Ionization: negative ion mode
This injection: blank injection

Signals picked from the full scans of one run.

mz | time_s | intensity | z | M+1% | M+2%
393.058 | 337 | 1.1e5 | - | - | -
124.002 | 337 | 8.3e4 | - | - | -
296.031 | 337 | 8.2e4 | - | - | -
257.238 | 337 | 7.7e4 | - | - | -
177.012 | 337 | 7.0e4 | - | - | -
208.044 | 337 | 6.6e4 | - | - | -
126.904 | 337 | 6.1e4 | - | - | -
390.048 | 339 | 1.3e5 | - | - | -
352.040 | 339 | 1.1e5 | - | - | -
357.047 | 339 | 9.9e4 | - | - | -
127.038 | 339 | 6.5e4 | - | - | -
199.096 | 341 | 1.2e5 | - | - | -
215.020 | 341 | 1.2e5 | - | - | -
228.204 | 341 | 1.1e5 | - | - | -
256.036 | 341 | 1.1e5 | - | - | -
238.046 | 341 | 1.1e5 | - | - | -
266.031 | 341 | 1.1e5 | - | - | -
293.053 | 341 | 1.0e5 | - | - | -
276.015 | 341 | 8.1e4 | - | - | -
118.008 | 341 | 6.3e4 | - | - | -
151.039 | 343 | 1.2e5 | - | - | -
160.060 | 343 | 1.1e5 | - | - | -
242.175 | 343 | 1.0e5 | - | - | -
255.026 | 343 | 9.6e4 | - | - | -
138.942 | 343 | 9.2e4 | - | - | -
368.035 | 343 | 8.3e4 | - | - | -
136.941 | 345 | 1.2e5 | - | - | -
164.003 | 345 | 1.0e5 | - | - | -
237.004 | 345 | 1.0e5 | - | - | -
331.031 | 345 | 7.3e4 | - | - | -
212.010 | 347 | 9.3e4 | - | - | -
395.046 | 347 | 8.1e4 | - | - | -
259.010 | 347 | 7.7e4 | - | - | -
181.027 | 349 | 1.6e5 | - | - | -
243.024 | 349 | 1.1e5 | - | - | -
296.042 | 349 | 7.6e4 | - | - | -
251.024 | 351 | 1.3e5 | - | - | -
289.010 | 351 | 9.7e4 | - | - | -
306.037 | 351 | 6.9e4 | - | - | -
239.139 | 353 | 1.2e5 | - | - | -
